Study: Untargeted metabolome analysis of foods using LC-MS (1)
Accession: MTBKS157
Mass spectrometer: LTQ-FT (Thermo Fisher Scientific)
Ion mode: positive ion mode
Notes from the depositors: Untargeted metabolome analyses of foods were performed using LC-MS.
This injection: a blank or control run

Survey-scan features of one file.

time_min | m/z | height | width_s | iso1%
33.09 | 613.840 | 5.6e3 | 41 | -
33.09 | 325.210 | 3.1e3 | 31 | -
33.18 | 690.550 | 5.2e3 | 17 | -
33.18 | 613.824 | 5.0e3 | 13 | -
33.18 | 394.607 | 3.0e3 | 23 | -
33.28 | 690.562 | 5.6e3 | 10 | -
33.31 | 552.471 | 3.3e3 | 24 | -
33.35 | 613.856 | 4.9e3 | 20 | -
33.35 | 789.231 | 3.8e3 | 18 | -
33.41 | 436.341 | 3.7e3 | 28 | -
33.48 | 249.206 | 3.6e3 | 58 | -
33.51 | 552.463 | 3.1e3 | 14 | -
33.51 | 424.975 | 3.0e3 | 24 | -
33.68 | 613.837 | 4.9e3 | 18 | -
33.68 | 789.202 | 3.9e3 | 32 | -
33.68 | 552.455 | 3.6e3 | 12 | -
33.71 | 613.828 | 4.9e3 | 30 | -
33.71 | 552.447 | 3.1e3 | 32 | -
33.74 | 613.847 | 3.6e3 | 16 | -
33.85 | 613.819 | 5.6e3 | 16 | -
33.85 | 552.437 | 3.4e3 | 22 | -
33.85 | 424.957 | 2.9e3 | 12 | -
33.88 | 690.537 | 3.8e3 | 24 | -
33.98 | 690.549 | 5.6e3 | 28 | -
34.02 | 613.804 | 4.9e3 | 10 | -
34.02 | 552.426 | 3.0e3 | 14 | -
34.11 | 552.461 | 3.8e3 | 34 | -
34.11 | 394.615 | 3.0e3 | 24 | -
34.14 | 690.560 | 5.8e3 | 18 | -
34.14 | 613.834 | 5.0e3 | 14 | -
34.18 | 424.965 | 2.9e3 | 12 | -
34.21 | 394.610 | 2.9e3 | 30 | -
34.24 | 249.206 | 3.1e3 | 18 | -
34.31 | 613.845 | 4.9e3 | 26 | -
34.38 | 613.857 | 5.2e3 | 10 | -
34.38 | 552.472 | 3.4e3 | 10 | -
34.45 | 690.539 | 5.5e3 | 22 | -
34.45 | 613.815 | 5.3e3 | 14 | -
34.45 | 394.600 | 3.0e3 | 28 | -
34.48 | 690.574 | 4.8e3 | 24 | -
34.51 | 613.823 | 6.0e3 | 10 | -
34.58 | 690.558 | 5.1e3 | 35 | -
34.58 | 613.833 | 4.8e3 | 30 | -
34.58 | 789.203 | 4.0e3 | 28 | -
34.64 | 690.531 | 5.1e3 | 12 | -
34.64 | 249.206 | 3.1e3 | 10 | 20
34.74 | 552.451 | 3.2e3 | 26 | -
34.95 | 690.548 | 4.5e3 | 13 | -
35.13 | 249.206 | 3.2e3 | 34 | -
35.13 | 552.470 | 3.0e3 | 33 | -
35.28 | 394.618 | 3.5e3 | 45 | -
35.28 | 424.973 | 3.2e3 | 27 | -
35.36 | 249.206 | 3.0e3 | 30 | -
35.43 | 690.579 | 4.9e3 | 17 | -
35.43 | 613.854 | 4.3e3 | 19 | -
35.47 | 613.830 | 5.5e3 | 20 | -
35.47 | 789.204 | 4.7e3 | 8 | -
35.47 | 552.449 | 4.0e3 | 20 | -
35.47 | 424.965 | 3.0e3 | 13 | -
35.57 | 613.869 | 4.3e3 | 10 | -
35.57 | 789.252 | 3.3e3 | 16 | -
35.61 | 690.587 | 5.2e3 | 16 | -
35.67 | 198.185 | 2.9e3 | 34 | -
35.70 | 249.206 | 3.5e3 | 34 | -
35.70 | 224.012 | 3.0e3 | 189 | -
35.74 | 436.341 | 3.9e3 | 165 | -
35.77 | 690.568 | 6.7e3 | 42 | -
35.77 | 789.216 | 4.7e3 | 44 | -
35.77 | 552.459 | 4.1e3 | 20 | -
35.80 | 552.450 | 2.9e3 | 12 | -
35.83 | 424.974 | 3.0e3 | 32 | -
35.90 | 613.862 | 3.4e3 | 14 | -
35.93 | 1381.114 | 3.0e3 | 10 | -
36.00 | 613.856 | 5.9e3 | 12 | -
36.00 | 789.231 | 4.5e3 | 20 | -
36.00 | 552.470 | 3.9e3 | 22 | -
36.00 | 424.979 | 3.2e3 | 22 | -
36.07 | 424.968 | 3.4e3 | 32 | -
36.07 | 394.612 | 3.4e3 | 12 | -
36.10 | 613.833 | 6.5e3 | 8 | -
36.17 | 394.621 | 2.9e3 | 73 | -
36.33 | 424.967 | 3.0e3 | 25 | -
36.50 | 436.341 | 3.2e3 | 79 | -
36.56 | 1381.111 | 3.1e3 | 43 | -
36.63 | 552.460 | 3.9e3 | 16 | -
36.63 | 424.972 | 3.5e3 | 21 | -
36.72 | 690.580 | 5.5e3 | 15 | -
36.72 | 552.468 | 3.7e3 | 29 | -
36.72 | 424.978 | 3.0e3 | 26 | -
36.72 | 394.623 | 2.9e3 | 26 | -
36.76 | 325.210 | 2.9e3 | 43 | -
36.79 | 613.870 | 5.2e3 | 13 | -
36.82 | 249.206 | 3.0e3 | 46 | -
36.85 | 613.859 | 6.6e3 | 9 | -
36.85 | 789.237 | 4.7e3 | 31 | -
36.85 | 552.474 | 4.4e3 | 13 | -
36.85 | 394.628 | 3.1e3 | 23 | -
36.91 | 242.035 | 4.0e3 | 11 | -
36.91 | 394.609 | 3.8e3 | 8 | -
36.91 | 266.232 | 3.3e3 | 38 | -
36.94 | 613.829 | 6.4e3 | 29 | -
36.94 | 552.448 | 4.5e3 | 23 | -
36.94 | 424.963 | 3.6e3 | 27 | -
36.97 | 789.173 | 3.7e3 | 17 | -
36.97 | 613.799 | 2.9e3 | 13 | -
36.97 | 552.430 | 2.9e3 | 21 | -
37.01 | 199.988 | 3.2e3 | 19 | -
37.04 | 242.035 | 6.2e3 | 8 | -
37.04 | 227.983 | 3.6e3 | 23 | -
37.07 | 690.540 | 4.7e3 | 11 | -
37.07 | 394.609 | 3.4e3 | 14 | -
37.10 | 690.555 | 6.8e3 | 23 | -
37.13 | 613.819 | 5.4e3 | 12 | -
37.13 | 552.441 | 4.0e3 | 20 | -
37.13 | 424.957 | 3.1e3 | 20 | -
37.13 | 394.604 | 3.0e3 | 21 | -
37.17 | 789.200 | 4.8e3 | 27 | -
37.33 | 690.571 | 5.1e3 | 17 | -
37.33 | 613.845 | 4.7e3 | 15 | -
37.37 | 789.241 | 4.2e3 | 17 | -
37.37 | 249.206 | 3.2e3 | 21 | -
37.37 | 394.627 | 3.1e3 | 19 | -
37.40 | 242.035 | 6.6e3 | 8 | -
37.40 | 1381.112 | 3.7e3 | 21 | -
37.40 | 227.983 | 3.7e3 | 8 | -
37.40 | 424.975 | 3.5e3 | 21 | -
37.40 | 552.464 | 3.3e3 | 15 | -
37.40 | 394.621 | 3.2e3 | 15 | -
37.40 | 520.713 | 3.1e3 | 453 | -
37.40 | 325.210 | 2.9e3 | 29 | -
37.46 | 613.865 | 4.0e3 | 12 | -
37.46 | 249.206 | 3.1e3 | 37 | -
37.49 | 424.983 | 2.9e3 | 25 | -
37.56 | 789.230 | 4.4e3 | 27 | -
37.69 | 690.558 | 6.1e3 | 12 | -
37.69 | 613.829 | 5.5e3 | 28 | -
37.69 | 424.962 | 3.2e3 | 16 | -
37.69 | 1381.049 | 2.9e3 | 10 | -
37.69 | 394.608 | 2.9e3 | 28 | -
37.72 | 198.185 | 3.3e3 | 25 | -
37.75 | 690.548 | 5.8e3 | 16 | -
37.75 | 552.440 | 3.6e3 | 24 | -
37.75 | 424.957 | 3.0e3 | 20 | -
37.75 | 394.604 | 3.0e3 | 28 | -
37.78 | 613.818 | 6.1e3 | 16 | -
37.78 | 789.194 | 4.2e3 | 25 | -
37.85 | 690.537 | 6.4e3 | 16 | -
37.88 | 424.952 | 3.2e3 | 18 | -
37.88 | 325.210 | 3.0e3 | 12 | -
37.98 | 613.841 | 4.1e3 | 8 | -
37.98 | 394.614 | 3.4e3 | 18 | -
38.02 | 436.341 | 3.2e3 | 36 | -
38.05 | 198.185 | 3.1e3 | 30 | -
38.05 | 266.232 | 2.9e3 | 86 | -
38.08 | 613.836 | 6.4e3 | 10 | -
38.12 | 690.575 | 5.9e3 | 18 | -
38.12 | 789.225 | 4.4e3 | 14 | -
38.12 | 552.465 | 3.6e3 | 16 | -
38.12 | 424.975 | 3.4e3 | 26 | -
38.12 | 1381.105 | 3.0e3 | 14 | -
38.12 | 224.011 | 2.9e3 | 14 | -
38.15 | 613.849 | 5.5e3 | 12 | -
38.22 | 613.819 | 5.3e3 | 12 | -
38.22 | 690.546 | 5.2e3 | 18 | -
38.31 | 789.197 | 4.2e3 | 14 | -
38.31 | 198.185 | 3.0e3 | 58 | -
38.31 | 249.206 | 3.0e3 | 34 | -
38.31 | 436.341 | 2.9e3 | 12 | -
38.35 | 690.580 | 5.5e3 | 14 | -
38.35 | 789.233 | 4.0e3 | 16 | -
38.41 | 690.568 | 6.5e3 | 20 | -
38.41 | 789.213 | 4.7e3 | 42 | -
38.41 | 394.619 | 4.0e3 | 47 | -
38.45 | 613.839 | 6.5e3 | 10 | -
38.48 | 424.969 | 3.7e3 | 24 | -
38.48 | 394.615 | 3.7e3 | 20 | -
38.59 | 552.437 | 3.9e3 | 8 | -
38.59 | 394.601 | 2.9e3 | 8 | -
38.66 | 690.555 | 5.8e3 | 26 | -
38.66 | 789.203 | 4.2e3 | 20 | -
38.69 | 613.841 | 4.9e3 | 9 | -
38.73 | 613.829 | 5.5e3 | 28 | -
38.73 | 1381.063 | 3.0e3 | 20 | -
38.81 | 394.598 | 3.1e3 | 40 | -
38.81 | 436.341 | 3.0e3 | 32 | -
38.88 | 249.206 | 3.5e3 | 46 | -
38.92 | 266.232 | 3.0e3 | 17 | -
39.05 | 552.437 | 3.9e3 | 34 | -
39.08 | 613.820 | 6.2e3 | 49 | -
39.08 | 690.545 | 6.2e3 | 44 | -
39.08 | 789.189 | 4.6e3 | 46 | -
39.08 | 424.955 | 3.4e3 | 27 | -
39.08 | 394.602 | 3.1e3 | 18 | -
39.12 | 1381.033 | 3.2e3 | 25 | -
39.15 | 613.810 | 5.5e3 | 40 | -
39.22 | 266.232 | 3.3e3 | 48 | -
39.25 | 690.524 | 5.5e3 | 13 | -
39.25 | 424.942 | 3.0e3 | 10 | -
39.29 | 613.804 | 6.0e3 | 9 | -
39.29 | 690.533 | 5.9e3 | 29 | -
39.29 | 789.176 | 4.5e3 | 31 | -
39.29 | 552.425 | 4.1e3 | 11 | -
39.29 | 394.593 | 3.4e3 | 17 | -
39.36 | 249.206 | 3.4e3 | 17 | -
39.43 | 690.550 | 6.3e3 | 15 | -
39.43 | 552.453 | 3.7e3 | 48 | -
39.50 | 424.961 | 3.5e3 | 13 | -
39.50 | 198.185 | 3.4e3 | 11 | -
39.50 | 394.608 | 3.0e3 | 13 | -
39.57 | 480.490 | 2.9e3 | 660 | -
39.61 | 249.206 | 3.2e3 | 48 | -
39.64 | 613.814 | 5.7e3 | 10 | -
39.64 | 789.184 | 4.4e3 | 10 | -
39.64 | 552.438 | 3.6e3 | 21 | -
39.67 | 690.523 | 4.3e3 | 8 | -
39.67 | 613.799 | 4.1e3 | 10 | -
39.67 | 789.165 | 3.3e3 | 12 | -
39.74 | 325.210 | 3.1e3 | 17 | -
39.74 | 424.964 | 3.0e3 | 45 | -
39.95 | 325.210 | 3.1e3 | 27 | -
39.99 | 690.551 | 5.4e3 | 33 | -
39.99 | 476.306 | 3.7e3 | 21 | 32
40.02 | 613.826 | 5.4e3 | 34 | -
40.02 | 1381.054 | 2.9e3 | 31 | -
40.05 | 613.853 | 4.9e3 | 19 | -
40.05 | 552.470 | 3.0e3 | 15 | -
40.09 | 613.817 | 3.1e3 | 9 | -
40.13 | 198.185 | 2.9e3 | 63 | -
40.16 | 394.618 | 3.3e3 | 24 | -
40.23 | 613.837 | 5.8e3 | 27 | -
40.23 | 424.968 | 3.1e3 | 27 | -
40.27 | 690.566 | 6.1e3 | 24 | -
40.27 | 552.457 | 3.9e3 | 22 | -
40.27 | 424.973 | 3.4e3 | 22 | -
40.30 | 789.216 | 4.4e3 | 16 | -
40.36 | 392.287 | 5.5e3 | 519 | -
40.48 | 690.576 | 6.1e3 | 20 | -
40.48 | 552.463 | 4.2e3 | 47 | -
40.51 | 266.232 | 3.1e3 | 45 | -
40.54 | 789.251 | 3.6e3 | 9 | -
40.57 | 436.341 | 2.9e3 | 50 | -
40.60 | 198.185 | 3.0e3 | 68 | -
40.63 | 690.546 | 5.9e3 | 8 | -
40.63 | 325.210 | 3.2e3 | 30 | -
40.72 | 789.231 | 4.6e3 | 29 | -
40.72 | 552.470 | 4.3e3 | 38 | -
40.72 | 424.980 | 3.3e3 | 25 | -
40.72 | 394.624 | 3.3e3 | 25 | -
40.75 | 249.206 | 3.1e3 | 42 | -
40.87 | 690.559 | 6.5e3 | 12 | -
40.87 | 613.833 | 6.4e3 | 14 | -
40.87 | 394.612 | 3.4e3 | 31 | -
40.93 | 552.444 | 4.4e3 | 21 | -
40.93 | 266.232 | 2.9e3 | 23 | -
40.99 | 1381.076 | 3.4e3 | 53 | -
41.02 | 520.332 | 5.8e3 | 19 | 22
41.02 | 242.035 | 3.4e3 | 7 | -
41.05 | 690.543 | 5.6e3 | 14 | -
41.05 | 552.437 | 3.4e3 | 9 | -
41.05 | 249.206 | 3.4e3 | 59 | -
41.05 | 199.988 | 3.3e3 | 18 | -
41.10 | 613.823 | 5.8e3 | 14 | -
41.10 | 789.193 | 4.5e3 | 14 | -
41.10 | 424.963 | 3.3e3 | 25 | -
41.13 | 394.606 | 3.1e3 | 16 | -
41.20 | 690.563 | 5.6e3 | 11 | -
41.20 | 789.213 | 4.4e3 | 36 | -
41.20 | 424.968 | 3.3e3 | 15 | -
41.33 | 690.575 | 4.5e3 | 22 | -
41.33 | 789.225 | 3.5e3 | 24 | -
41.39 | 198.185 | 2.9e3 | 44 | -
41.43 | 613.856 | 5.4e3 | 12 | -
41.49 | 690.556 | 4.9e3 | 26 | -
41.49 | 789.202 | 4.1e3 | 20 | -
41.66 | 789.214 | 4.8e3 | 22 | -
41.66 | 552.454 | 3.7e3 | 36 | -
41.66 | 424.971 | 3.4e3 | 24 | -
41.66 | 394.615 | 3.1e3 | 22 | -
41.70 | 690.567 | 6.6e3 | 70 | -
41.80 | 690.581 | 6.4e3 | 28 | -
41.80 | 552.469 | 4.4e3 | 18 | -
41.80 | 424.975 | 3.7e3 | 10 | -
41.80 | 198.185 | 3.0e3 | 42 | -
41.83 | 613.855 | 5.1e3 | 26 | -
41.86 | 690.593 | 4.0e3 | 18 | -
41.86 | 789.234 | 3.9e3 | 28 | -
41.93 | 1381.115 | 3.4e3 | 14 | -
41.93 | 424.968 | 3.0e3 | 30 | -
41.96 | 394.614 | 3.0e3 | 38 | -
42.00 | 249.206 | 3.5e3 | 43 | -
42.17 | 552.451 | 3.8e3 | 10 | -
42.27 | 552.459 | 4.1e3 | 16 | -
42.30 | 613.839 | 6.3e3 | 39 | -
42.30 | 424.971 | 3.9e3 | 36 | -
42.30 | 394.616 | 3.7e3 | 17 | -
42.33 | 552.472 | 3.8e3 | 17 | -
42.33 | 394.626 | 3.0e3 | 15 | -
42.43 | 613.869 | 5.7e3 | 11 | -
42.43 | 552.482 | 4.0e3 | 11 | -
42.46 | 1381.088 | 3.4e3 | 39 | -
42.49 | 690.581 | 6.2e3 | 18 | -
42.49 | 789.231 | 4.7e3 | 18 | -
42.49 | 1381.114 | 3.3e3 | 26 | -
42.54 | 552.464 | 3.7e3 | 24 | -
42.54 | 424.975 | 3.3e3 | 28 | -
42.57 | 613.847 | 6.0e3 | 21 | -
42.57 | 394.621 | 3.1e3 | 24 | -
42.60 | 613.830 | 3.3e3 | 10 | -
42.60 | 198.185 | 3.2e3 | 113 | -
42.63 | 266.232 | 3.6e3 | 122 | -
42.63 | 424.980 | 2.9e3 | 19 | -
42.66 | 690.589 | 6.2e3 | 17 | -
42.66 | 613.859 | 6.1e3 | 16 | -
42.66 | 789.240 | 4.7e3 | 12 | -
42.66 | 552.473 | 3.9e3 | 14 | -
42.83 | 424.963 | 3.1e3 | 14 | -
42.83 | 394.609 | 3.0e3 | 24 | -
42.86 | 325.210 | 2.9e3 | 22 | -
42.95 | 613.815 | 4.4e3 | 7 | -
43.00 | 424.972 | 3.2e3 | 12 | -
43.03 | 690.555 | 6.2e3 | 10 | -
43.03 | 613.831 | 5.9e3 | 22 | -
43.03 | 789.202 | 4.8e3 | 28 | -
43.03 | 552.451 | 3.9e3 | 22 | -
43.03 | 424.964 | 3.3e3 | 12 | -
43.06 | 1381.056 | 3.3e3 | 14 | -
43.11 | 690.579 | 6.6e3 | 14 | -
43.11 | 613.852 | 6.6e3 | 16 | -
43.11 | 424.980 | 4.0e3 | 33 | -
43.11 | 394.622 | 3.5e3 | 26 | -
43.17 | 789.185 | 2.9e3 | 28 | -
43.20 | 392.287 | 5.9e3 | 176 | -
43.23 | 325.210 | 3.1e3 | 11 | -
43.26 | 613.871 | 4.7e3 | 7 | -
43.26 | 783.435 | 4.2e3 | 11 | -
43.32 | 789.223 | 4.8e3 | 7 | -
43.35 | 613.837 | 3.7e3 | 17 | -
43.35 | 325.210 | 3.1e3 | 32 | -
43.38 | 1381.121 | 3.6e3 | 37 | -
43.44 | 552.474 | 4.2e3 | 21 | -
43.44 | 394.627 | 4.0e3 | 21 | -
43.44 | 460.398 | 3.0e3 | 23 | -
43.46 | 424.984 | 3.8e3 | 12 | -
43.52 | 266.232 | 3.0e3 | 14 | -
43.58 | 690.599 | 5.8e3 | 9 | -
43.61 | 613.873 | 5.4e3 | 16 | -
43.61 | 789.260 | 3.7e3 | 16 | -
43.61 | 552.486 | 3.4e3 | 16 | -
43.73 | 789.228 | 5.0e3 | 36 | -
43.73 | 552.467 | 4.4e3 | 36 | -
43.73 | 249.206 | 4.2e3 | 77 | -
43.73 | 797.647 | 3.0e3 | 18 | -
43.76 | 424.974 | 3.6e3 | 11 | -
43.76 | 1381.109 | 3.5e3 | 30 | -
43.76 | 394.618 | 3.5e3 | 25 | -
43.79 | 613.839 | 6.2e3 | 11 | -
43.79 | 690.565 | 6.2e3 | 9 | -
43.79 | 392.287 | 6.0e3 | 55 | -
43.79 | 789.213 | 4.4e3 | 9 | -
43.79 | 552.458 | 4.3e3 | 11 | -
43.79 | 394.614 | 3.8e3 | 7 | -
43.79 | 424.969 | 3.7e3 | 7 | -
43.85 | 249.206 | 3.9e3 | 9 | -
43.88 | 613.858 | 5.3e3 | 11 | -
43.91 | 690.583 | 6.7e3 | 26 | -
43.91 | 613.850 | 6.5e3 | 29 | -
43.94 | 199.988 | 4.2e3 | 18 | -
43.94 | 227.983 | 3.5e3 | 16 | -
43.94 | 242.035 | 3.5e3 | 16 | -
43.94 | 266.232 | 3.0e3 | 21 | -
44.03 | 690.601 | 6.8e3 | 18 | -
44.03 | 613.870 | 6.2e3 | 13 | -
44.03 | 552.485 | 4.1e3 | 18 | -
44.14 | 552.473 | 4.3e3 | 11 | -
44.14 | 424.982 | 3.5e3 | 14 | -
44.20 | 424.991 | 3.8e3 | 19 | -
44.20 | 394.635 | 3.4e3 | 41 | -
44.20 | 613.889 | 2.9e3 | 12 | -
44.23 | 696.437 | 6.0e3 | 12 | 37
44.23 | 266.232 | 3.5e3 | 81 | -
44.26 | 690.573 | 6.5e3 | 5 | -
44.29 | 394.627 | 3.7e3 | 18 | -
44.32 | 690.586 | 6.3e3 | 9 | -
44.32 | 789.238 | 5.1e3 | 18 | -
44.35 | 613.871 | 6.5e3 | 25 | -
44.41 | 424.998 | 3.6e3 | 28 | -
44.41 | 552.494 | 3.6e3 | 25 | -
44.44 | 392.287 | 5.4e3 | 33 | 19
44.47 | 690.597 | 6.4e3 | 20 | -
44.47 | 613.864 | 6.0e3 | 12 | -
44.50 | 613.832 | 6.5e3 | 7 | -
44.50 | 424.963 | 3.4e3 | 12 | -
44.56 | 199.988 | 4.7e3 | 11 | -
44.56 | 690.565 | 3.4e3 | 14 | -
44.56 | 242.035 | 3.1e3 | 11 | -
44.56 | 199.987 | 3.1e3 | 11 | -
44.56 | 227.983 | 3.0e3 | 11 | -
44.58 | 690.576 | 6.8e3 | 11 | -
44.58 | 789.222 | 4.9e3 | 14 | -
44.58 | 552.466 | 4.5e3 | 9 | -
